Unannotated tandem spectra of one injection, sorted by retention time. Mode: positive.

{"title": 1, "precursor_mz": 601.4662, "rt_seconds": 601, "msms": [[601.4659, 1.000], [123.1407, 0.062], [467.4345, 0.053], [110.1127, 0.044], [322.1617, 0.040], [194.9990, 0.039], [304.2700, 0.038]]}

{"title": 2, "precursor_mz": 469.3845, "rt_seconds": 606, "msms": [[469.3864, 1.000], [292.0909, 0.040], [212.1689, 0.038], [367.3526, 0.033], [466.5566, 0.032], [259.1127, 0.029]]}

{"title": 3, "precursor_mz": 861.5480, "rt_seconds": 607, "msms": [[184.0716, 1.000], [415.1746, 0.686], [527.2964, 0.680], [471.2402, 0.492], [581.2368, 0.319], [472.2381, 0.280], [416.1693, 0.180], [858.7225, 0.174], [186.0769, 0.160], [675.3494, 0.159], [563.2313, 0.147], [637.3056, 0.136], [857.7149, 0.132], [528.3007, 0.123], [417.1867, 0.110], [583.3579, 0.108], [619.2899, 0.107], [582.2388, 0.102], [584.3810, 0.101], [518.4889, 0.088], [620.2975, 0.081], [693.3613, 0.076], [389.3757, 0.074], [732.4316, 0.072], [639.3068, 0.071], [219.0918, 0.067], [415.4160, 0.067], [859.6318, 0.065]]}

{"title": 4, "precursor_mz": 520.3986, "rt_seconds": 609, "msms": [[250.1420, 1.000], [520.4024, 0.504], [191.1106, 0.314], [296.1488, 0.286], [408.2718, 0.280], [326.2878, 0.267], [208.1322, 0.237], [120.0807, 0.223], [278.1434, 0.211], [232.1284, 0.179], [190.1260, 0.160], [252.1529, 0.157], [251.1465, 0.145], [181.1216, 0.142], [209.1359, 0.138], [279.1382, 0.138], [184.0743, 0.135], [131.0834, 0.102], [185.0732, 0.086], [268.3002, 0.084], [103.0714, 0.081], [200.1093, 0.081], [166.0885, 0.078], [192.1107, 0.078], [292.3105, 0.078], [237.1055, 0.075], [149.0971, 0.073], [195.0981, 0.073]]}

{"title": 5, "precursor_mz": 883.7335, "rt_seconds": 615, "msms": [[184.0725, 1.000], [185.0734, 0.219], [879.6961, 0.135], [556.5198, 0.107], [537.2901, 0.084], [159.0735, 0.080], [881.7274, 0.074], [824.5396, 0.057], [521.5178, 0.056], [540.5273, 0.056], [341.3043, 0.055], [283.0135, 0.048], [544.4916, 0.047], [880.5315, 0.045], [407.2935, 0.045], [503.5188, 0.045]]}

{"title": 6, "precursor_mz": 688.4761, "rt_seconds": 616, "msms": [[184.0730, 1.000], [688.4783, 0.722], [686.4514, 0.134], [628.4394, 0.092], [325.1600, 0.082], [686.5021, 0.070], [251.1022, 0.066], [184.1104, 0.065], [400.2420, 0.059], [281.1485, 0.056], [628.4880, 0.052], [185.0857, 0.051], [260.1216, 0.051], [290.1228, 0.048], [309.1538, 0.048], [576.3450, 0.048]]}

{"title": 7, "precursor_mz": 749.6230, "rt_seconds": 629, "msms": [[184.0728, 1.000], [361.2735, 0.244], [185.0774, 0.103], [605.5508, 0.093], [387.2884, 0.058], [392.2917, 0.053], [606.5529, 0.037], [362.2795, 0.036], [203.1800, 0.028], [746.6038, 0.027], [611.5405, 0.022], [186.0739, 0.021]]}

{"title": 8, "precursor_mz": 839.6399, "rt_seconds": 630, "msms": [[184.0729, 1.000], [185.0724, 0.110], [839.6429, 0.089], [837.5558, 0.076], [836.5905, 0.062], [579.5223, 0.060], [331.3091, 0.058], [837.6155, 0.058], [655.5791, 0.055], [652.5967, 0.054], [120.0838, 0.052], [385.1419, 0.052], [782.5619, 0.050], [137.1356, 0.049], [263.0727, 0.049], [233.1739, 0.048], [488.3607, 0.047], [632.5568, 0.046], [697.6449, 0.040], [246.1914, 0.038], [777.7178, 0.037], [836.6594, 0.037]]}

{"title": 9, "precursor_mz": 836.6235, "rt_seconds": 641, "msms": [[184.0722, 1.000], [361.2751, 0.169], [185.0818, 0.153], [832.5580, 0.111], [651.5183, 0.079], [164.9914, 0.074], [697.6339, 0.072], [86.0977, 0.070], [776.5789, 0.069], [834.6132, 0.061], [146.9807, 0.060], [653.6018, 0.057], [649.5274, 0.056], [652.6091, 0.053], [653.5454, 0.053], [695.6327, 0.052], [736.4864, 0.052], [775.5580, 0.048], [337.2718, 0.047], [379.2322, 0.043], [695.6735, 0.043], [821.6039, 0.043], [462.2931, 0.042], [723.4955, 0.041], [833.6771, 0.041], [184.1165, 0.038], [629.5608, 0.038], [97.0966, 0.036]]}

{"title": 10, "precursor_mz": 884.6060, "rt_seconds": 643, "msms": [[884.6117, 1.000], [184.0731, 0.727], [185.0761, 0.137], [215.1386, 0.069], [882.7420, 0.067], [341.2968, 0.066], [341.3189, 0.054], [583.4666, 0.047], [818.5870, 0.047]]}

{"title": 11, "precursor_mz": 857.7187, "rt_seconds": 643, "msms": [[184.0729, 1.000], [520.5103, 0.242], [854.7036, 0.153], [264.2698, 0.140], [857.7073, 0.091], [855.7038, 0.080], [185.0753, 0.077], [502.5018, 0.043], [844.6418, 0.038], [682.5682, 0.031], [854.5637, 0.025], [252.2621, 0.025], [124.9960, 0.024], [602.5309, 0.024], [265.2592, 0.023], [282.2733, 0.022], [802.5493, 0.021], [362.2763, 0.020]]}

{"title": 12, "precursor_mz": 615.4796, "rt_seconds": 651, "msms": [[177.0877, 1.000], [193.1190, 0.288], [337.2356, 0.253], [469.3446, 0.244], [309.2090, 0.167], [470.3489, 0.100], [497.3761, 0.098], [338.2311, 0.086], [194.1169, 0.060], [236.2078, 0.060], [315.2875, 0.058], [179.1309, 0.054], [237.1097, 0.054], [347.1842, 0.051], [191.0999, 0.051], [266.2820, 0.047], [338.1784, 0.046], [576.4064, 0.045], [167.0679, 0.045], [310.2148, 0.039]]}

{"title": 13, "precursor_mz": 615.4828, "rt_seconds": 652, "msms": [[177.0880, 1.000], [193.1220, 0.498], [309.2007, 0.309], [469.3501, 0.264], [337.2318, 0.171], [265.1764, 0.140], [178.0914, 0.136], [310.2119, 0.107], [194.1201, 0.098], [497.3882, 0.091], [221.1195, 0.074], [249.1449, 0.070], [338.2408, 0.067], [205.1132, 0.066], [251.1764, 0.061], [405.2998, 0.060], [252.2742, 0.057], [177.1233, 0.054], [179.1043, 0.052], [470.3634, 0.046], [469.3978, 0.042], [207.1303, 0.041]]}

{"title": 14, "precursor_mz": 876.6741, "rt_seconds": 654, "msms": [[184.0731, 1.000], [876.6827, 0.174], [185.0737, 0.122], [874.6759, 0.098], [184.1191, 0.050], [872.6512, 0.047], [874.6161, 0.047], [810.6221, 0.044], [816.5852, 0.043], [146.9782, 0.041], [304.0534, 0.040], [800.4720, 0.039], [836.0090, 0.037], [815.6321, 0.037], [625.5134, 0.036], [760.6480, 0.035]]}

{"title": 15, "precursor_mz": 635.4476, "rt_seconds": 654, "msms": [[635.4506, 1.000], [268.3038, 0.208], [616.6379, 0.168], [633.4362, 0.116], [286.3189, 0.077], [184.0738, 0.059], [616.7437, 0.059], [141.1633, 0.053], [524.3232, 0.051], [619.6381, 0.041], [557.5492, 0.038], [523.3280, 0.036], [239.1971, 0.033], [480.3708, 0.033], [633.5953, 0.033]]}

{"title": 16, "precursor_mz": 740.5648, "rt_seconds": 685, "msms": [[184.0734, 1.000], [308.1467, 0.279], [186.0816, 0.123], [361.2719, 0.091], [601.5192, 0.090], [603.5410, 0.082], [740.5554, 0.079], [290.1437, 0.078], [378.2777, 0.058], [251.0890, 0.045], [684.4935, 0.044], [557.4811, 0.040], [602.5145, 0.039], [575.4341, 0.038], [681.4682, 0.035], [379.2778, 0.034], [683.4976, 0.032], [441.2345, 0.032], [137.0963, 0.032], [737.5944, 0.032], [310.1635, 0.031], [185.1102, 0.031], [289.2472, 0.031], [669.5584, 0.030], [135.1143, 0.029], [306.1300, 0.029], [143.1076, 0.028], [682.5034, 0.028]]}

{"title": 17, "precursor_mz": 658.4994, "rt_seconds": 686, "msms": [[658.5007, 1.000], [656.4880, 0.478], [544.3712, 0.110], [546.3770, 0.108], [545.3641, 0.069], [432.2283, 0.066], [282.1278, 0.050], [218.1164, 0.034], [434.2483, 0.034], [199.0940, 0.031], [377.1865, 0.031], [601.4458, 0.028], [193.1381, 0.027], [437.2556, 0.026], [227.0922, 0.026], [547.3844, 0.025], [418.2636, 0.025], [605.5554, 0.024], [500.3654, 0.022], [602.4631, 0.022], [370.2352, 0.022], [415.2199, 0.021], [435.3005, 0.021], [517.4823, 0.021], [293.1708, 0.020], [416.2405, 0.020], [225.0797, 0.020], [656.6334, 0.019]]}

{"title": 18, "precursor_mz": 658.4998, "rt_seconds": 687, "msms": [[658.5018, 1.000], [656.4827, 0.448], [546.3773, 0.239], [547.3897, 0.091], [544.3537, 0.071], [225.0729, 0.055], [545.3698, 0.041], [434.2502, 0.036], [373.2365, 0.034], [656.6531, 0.031], [258.1075, 0.030], [267.0844, 0.029], [227.0890, 0.026], [264.1183, 0.026], [231.1062, 0.024], [209.0823, 0.021], [655.4977, 0.021], [283.2625, 0.020], [655.5985, 0.019], [321.2333, 0.019], [435.2495, 0.019], [320.1258, 0.018], [192.1341, 0.018], [329.1825, 0.017], [555.4461, 0.016], [236.1339, 0.016], [298.2092, 0.015], [379.2385, 0.015]]}

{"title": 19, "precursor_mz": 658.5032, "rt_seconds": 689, "msms": [[658.5013, 1.000], [546.3763, 0.229], [656.4862, 0.088], [547.3889, 0.052], [434.2446, 0.027], [435.2446, 0.024], [432.2393, 0.024], [416.2366, 0.022], [179.0697, 0.022], [656.6307, 0.021], [255.0894, 0.019], [597.4774, 0.019], [321.1071, 0.017], [544.3673, 0.016], [267.0831, 0.016], [546.4705, 0.013], [192.1346, 0.013], [655.4018, 0.012], [306.1709, 0.012], [655.4765, 0.012], [417.2897, 0.011]]}

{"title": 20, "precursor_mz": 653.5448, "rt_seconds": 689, "msms": [[264.1223, 1.000], [282.1331, 0.334], [163.1138, 0.114], [236.1273, 0.111], [220.1013, 0.085], [243.0841, 0.080], [265.1363, 0.080], [192.1427, 0.080], [121.0578, 0.068], [283.1367, 0.063], [268.3030, 0.062], [409.2449, 0.062], [133.1022, 0.054], [440.3309, 0.052], [179.0683, 0.050], [239.1463, 0.047], [151.1091, 0.046], [649.4523, 0.046], [300.1516, 0.044], [343.2249, 0.044], [544.3338, 0.043]]}

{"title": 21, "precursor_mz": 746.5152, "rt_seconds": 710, "msms": [[184.0727, 1.000], [746.5069, 0.628], [361.2769, 0.290], [605.5505, 0.174], [744.5992, 0.172], [603.5326, 0.142], [609.5333, 0.135], [703.4676, 0.120], [704.4725, 0.112], [390.2757, 0.104], [164.0114, 0.102], [602.5261, 0.100], [606.5681, 0.082], [185.0806, 0.060], [607.5582, 0.058], [606.6050, 0.057], [609.6767, 0.053], [601.5226, 0.050], [186.0785, 0.050], [744.7216, 0.050], [337.2798, 0.048], [386.2347, 0.048], [609.6339, 0.048], [315.2804, 0.046], [446.3017, 0.045], [109.1017, 0.044], [203.1770, 0.044], [605.4792, 0.043]]}

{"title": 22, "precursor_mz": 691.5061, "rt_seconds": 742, "msms": [[691.5078, 1.000], [689.4933, 0.357], [184.0719, 0.198], [577.3535, 0.160], [579.3861, 0.130], [580.3828, 0.043], [577.4119, 0.042], [241.0680, 0.038], [242.0677, 0.038], [685.4144, 0.038], [169.0486, 0.037], [560.4115, 0.036], [466.2570, 0.035], [392.3289, 0.032], [689.4349, 0.029], [210.1220, 0.028]]}

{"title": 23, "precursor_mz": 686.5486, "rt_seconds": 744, "msms": [[241.0679, 1.000], [221.0455, 0.150], [239.0550, 0.134], [197.0745, 0.095], [152.0810, 0.089], [169.0866, 0.084], [242.0723, 0.084], [184.0726, 0.083], [467.2564, 0.073], [359.0549, 0.073], [223.0592, 0.065], [446.2700, 0.065], [561.4295, 0.065], [648.6224, 0.056], [407.2399, 0.054], [404.2818, 0.053], [317.2011, 0.052], [283.1377, 0.051], [315.1332, 0.051], [603.4119, 0.049], [683.6120, 0.048], [684.5925, 0.047], [169.0525, 0.046]]}

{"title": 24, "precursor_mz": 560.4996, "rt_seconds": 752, "msms": [[560.4996, 1.000], [299.2207, 0.034]]}

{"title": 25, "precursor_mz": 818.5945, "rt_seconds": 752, "msms": [[184.0731, 1.000], [816.5714, 0.214], [757.5220, 0.205], [818.6031, 0.174], [816.6356, 0.118], [146.9863, 0.097], [758.5071, 0.084], [761.5471, 0.076], [185.0771, 0.072], [760.5110, 0.071], [755.4911, 0.070], [759.5466, 0.063], [814.6210, 0.060], [613.5469, 0.055], [109.0972, 0.053], [762.5290, 0.053], [815.6379, 0.053], [810.6005, 0.050], [617.5960, 0.049], [609.5356, 0.046], [438.2854, 0.045], [287.2652, 0.042], [614.5463, 0.042], [164.9914, 0.042], [563.4127, 0.042], [166.1895, 0.041], [107.0849, 0.039], [620.5992, 0.039]]}

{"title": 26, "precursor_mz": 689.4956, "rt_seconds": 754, "msms": [[689.4964, 1.000], [577.3653, 0.195], [184.0724, 0.183], [241.0727, 0.125], [579.3845, 0.093], [169.0895, 0.060], [686.5482, 0.060], [197.0832, 0.057], [193.1580, 0.054], [687.5557, 0.051], [195.0580, 0.050], [465.2528, 0.050], [257.1302, 0.043], [453.0090, 0.042], [239.0600, 0.040], [313.2665, 0.037], [285.1379, 0.036], [519.3677, 0.036], [277.2092, 0.036], [466.2583, 0.034], [163.1135, 0.033], [177.0526, 0.033], [379.2144, 0.033], [353.1144, 0.031], [433.1591, 0.031], [560.5127, 0.031], [578.4128, 0.029]]}

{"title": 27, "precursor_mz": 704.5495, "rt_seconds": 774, "msms": [[339.2902, 1.000], [184.0736, 1.000], [434.2885, 0.203], [340.2923, 0.194], [364.2618, 0.194], [279.2635, 0.169], [704.5527, 0.156], [286.1468, 0.122], [350.1569, 0.122], [322.1670, 0.116], [304.1533, 0.113], [639.4932, 0.101], [323.1736, 0.086], [163.1485, 0.085], [265.2493, 0.074], [462.2885, 0.071], [245.1213, 0.060], [351.1646, 0.060], [463.2969, 0.056], [185.0764, 0.053], [280.2641, 0.053], [123.1174, 0.052], [276.1576, 0.051], [137.1335, 0.046], [279.2959, 0.045], [308.2965, 0.045], [701.5449, 0.045], [155.0674, 0.042]]}

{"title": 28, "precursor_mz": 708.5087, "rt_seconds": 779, "msms": [[184.0734, 1.000], [607.3860, 0.271], [663.4498, 0.210], [551.3250, 0.190], [185.0772, 0.153], [495.2575, 0.135], [184.1027, 0.126], [608.3887, 0.121], [706.5743, 0.086], [552.3260, 0.084], [496.2628, 0.062], [351.1548, 0.053], [304.1507, 0.051], [439.2103, 0.046], [329.2465, 0.045], [245.1189, 0.040], [639.4919, 0.036], [665.4579, 0.035], [363.3971, 0.035], [125.0128, 0.034], [425.2919, 0.034], [145.0941, 0.033], [339.2895, 0.033], [86.1017, 0.032], [124.9956, 0.032], [139.1355, 0.031], [310.3108, 0.031], [497.2869, 0.031]]}

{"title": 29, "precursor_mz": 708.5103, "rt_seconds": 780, "msms": [[184.0712, 1.000], [607.3922, 0.611], [663.4500, 0.494], [495.2656, 0.490], [551.3228, 0.426], [552.3312, 0.308], [664.4557, 0.290], [608.3945, 0.237], [706.5394, 0.088], [609.3947, 0.075], [640.4871, 0.058], [496.2622, 0.052], [708.5079, 0.051], [553.3364, 0.045], [665.4693, 0.043], [279.2770, 0.041], [608.4443, 0.040], [537.4584, 0.040], [497.2723, 0.039], [440.3150, 0.038], [496.3248, 0.037], [372.3052, 0.037], [563.5523, 0.037], [185.0886, 0.037], [369.1703, 0.035], [611.5425, 0.034], [639.4782, 0.033], [552.7180, 0.033]]}

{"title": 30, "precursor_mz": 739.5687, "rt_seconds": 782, "msms": [[683.4949, 1.000], [537.5181, 0.368], [184.0726, 0.279], [684.4944, 0.253], [146.9809, 0.230], [695.5170, 0.139], [185.0798, 0.120], [551.3291, 0.118], [559.4918, 0.111], [682.4810, 0.109], [736.6066, 0.100], [681.4703, 0.099], [597.5344, 0.091], [679.4542, 0.087], [361.2746, 0.085], [155.2007, 0.074], [607.3795, 0.071], [186.0800, 0.068], [670.6070, 0.066], [663.4482, 0.061], [664.4848, 0.054], [276.2660, 0.049], [365.3134, 0.049], [668.5156, 0.049], [169.1937, 0.048], [339.2929, 0.047], [179.9817, 0.047], [538.5349, 0.047]]}

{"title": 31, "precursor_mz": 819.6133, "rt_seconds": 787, "msms": [[184.0724, 1.000], [763.5621, 0.197], [757.5266, 0.131], [819.6061, 0.119], [759.5478, 0.114], [761.5365, 0.112], [758.5172, 0.108], [760.5396, 0.096], [635.5334, 0.094], [146.9818, 0.083], [816.5812, 0.077], [817.5901, 0.064], [762.5449, 0.056], [817.6985, 0.054], [617.5947, 0.054], [307.3047, 0.047], [613.5580, 0.045], [164.0046, 0.040], [185.0792, 0.040], [160.0843, 0.039], [95.0853, 0.038], [815.6556, 0.038], [809.6041, 0.037], [147.0005, 0.037], [524.3080, 0.036], [639.5652, 0.035], [186.0765, 0.035], [614.5657, 0.034]]}

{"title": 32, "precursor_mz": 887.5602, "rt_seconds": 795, "msms": [[283.0173, 1.000], [627.5299, 0.643], [184.0736, 0.504], [629.5513, 0.492], [628.5345, 0.374], [885.5510, 0.282], [341.3031, 0.216], [269.2233, 0.105], [884.7288, 0.103], [630.5526, 0.103], [822.6236, 0.081], [187.1456, 0.078], [887.5601, 0.077], [605.5681, 0.076], [342.3084, 0.070], [361.2790, 0.070], [603.5450, 0.068], [604.5358, 0.066], [185.0735, 0.063], [625.5040, 0.062], [127.1504, 0.060], [290.2433, 0.055], [395.3064, 0.055], [747.4980, 0.054], [605.5359, 0.053], [287.2366, 0.050], [245.2252, 0.046], [226.9508, 0.046]]}

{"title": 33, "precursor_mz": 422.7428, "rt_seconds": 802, "msms": [[335.1646, 1.000], [355.1945, 0.860], [339.2286, 0.537], [393.2315, 0.451], [181.0274, 0.431], [339.1660, 0.429], [184.0737, 0.420], [226.9346, 0.386], [337.1593, 0.364], [269.9801, 0.350], [337.2024, 0.341], [227.9315, 0.339], [336.1663, 0.332], [333.1493, 0.318], [159.0090, 0.312], [255.0802, 0.309], [274.0214, 0.305], [256.0037, 0.300], [264.2627, 0.296], [163.0155, 0.291], [227.0635, 0.287], [353.1696, 0.284], [390.7773, 0.284], [86.0971, 0.280], [351.1616, 0.280], [286.1607, 0.278], [309.1410, 0.269], [189.1577, 0.266]]}

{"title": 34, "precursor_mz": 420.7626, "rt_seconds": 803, "msms": [[335.1632, 1.000], [355.1927, 0.358], [375.2234, 0.202], [240.1004, 0.195], [333.1519, 0.171], [351.1635, 0.148], [357.2260, 0.142], [163.0172, 0.141], [172.9876, 0.135], [387.1904, 0.134], [337.1718, 0.129], [333.1840, 0.126], [111.1143, 0.121], [353.1787, 0.118], [336.1719, 0.108], [371.2278, 0.101], [347.1849, 0.100], [187.0050, 0.099], [215.9610, 0.095], [190.9644, 0.095], [202.9611, 0.094], [207.0414, 0.092], [359.1843, 0.092], [140.1131, 0.090], [226.9392, 0.090], [98.0690, 0.089], [337.2253, 0.089], [346.1302, 0.088]]}

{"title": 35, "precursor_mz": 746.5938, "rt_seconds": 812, "msms": [[184.0743, 1.000], [605.5566, 0.393], [607.5682, 0.196], [655.4302, 0.154], [606.5479, 0.148], [388.1975, 0.143], [739.7458, 0.134], [719.7080, 0.120], [719.5420, 0.119], [682.8272, 0.111], [603.5195, 0.100], [700.7468, 0.099], [608.5593, 0.098], [639.8534, 0.098], [640.6567, 0.095], [686.1799, 0.095], [340.2864, 0.094], [571.7831, 0.093], [694.6973, 0.093], [283.1509, 0.092], [648.2838, 0.092], [648.3439, 0.089], [677.8682, 0.089], [744.5007, 0.088], [339.3029, 0.086], [639.0623, 0.086], [685.2936, 0.086], [717.3637, 0.083]]}

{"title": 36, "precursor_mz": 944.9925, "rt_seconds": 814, "msms": [[944.9904, 1.000], [359.1656, 0.521], [779.2773, 0.397], [879.0795, 0.394], [818.3707, 0.373], [687.2915, 0.356], [942.5003, 0.349], [787.6946, 0.339], [802.7238, 0.339], [575.2840, 0.329], [212.0966, 0.322], [822.2028, 0.322], [362.1987, 0.319], [673.3622, 0.311], [341.3035, 0.284], [496.2301, 0.284], [880.4773, 0.277], [426.1954, 0.274], [800.5518, 0.271], [639.2309, 0.267], [771.4701, 0.257], [853.5872, 0.257], [761.5879, 0.240], [212.9701, 0.236], [715.0449, 0.236], [721.3428, 0.236], [583.1133, 0.233], [274.0897, 0.226]]}

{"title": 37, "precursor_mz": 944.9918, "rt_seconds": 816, "msms": [[944.9860, 1.000], [615.1992, 0.865], [671.3978, 0.624], [294.9147, 0.612], [403.2160, 0.612], [762.4817, 0.577], [831.0054, 0.571], [497.1782, 0.559], [495.2079, 0.553], [359.1690, 0.518], [571.2125, 0.494], [875.5631, 0.494], [765.3311, 0.489], [407.0567, 0.482], [771.0142, 0.482], [816.1686, 0.471], [218.9630, 0.436], [664.5128, 0.400], [736.1857, 0.394], [940.5936, 0.394], [637.2510, 0.388], [942.4792, 0.382], [602.6030, 0.371], [627.5211, 0.359], [857.6647, 0.359], [244.9159, 0.347], [340.0910, 0.347], [719.5607, 0.341]]}

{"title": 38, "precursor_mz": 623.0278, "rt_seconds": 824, "msms": [[540.0219, 1.000], [623.0358, 0.951], [513.8516, 0.480], [504.3456, 0.379], [165.0546, 0.365], [546.9452, 0.354], [540.9971, 0.344], [438.1993, 0.323], [479.7579, 0.319], [337.2026, 0.316], [361.1844, 0.316], [140.9590, 0.298], [481.7692, 0.298], [401.2283, 0.291], [445.0195, 0.291], [241.8887, 0.281], [578.1758, 0.281], [559.0250, 0.277], [471.2607, 0.274], [411.9731, 0.270], [344.9362, 0.263], [470.7864, 0.263], [302.1279, 0.260], [570.3333, 0.260], [133.9233, 0.256], [185.9572, 0.245], [310.8483, 0.245], [543.0203, 0.245]]}

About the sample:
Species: Homo sapiens
Instrument: maXis
Preparation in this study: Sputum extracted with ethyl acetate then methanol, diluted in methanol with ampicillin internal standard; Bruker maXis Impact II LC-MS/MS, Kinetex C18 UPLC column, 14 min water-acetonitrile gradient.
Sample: extract: ethyl acetate and methanol; clinical group: cystic fibrosis; material: sputum; method: Bruker maXis Impact II, C18 reversed-phase LC-MS/MS
Study: Longitudinal CF Sputum Samples
Repository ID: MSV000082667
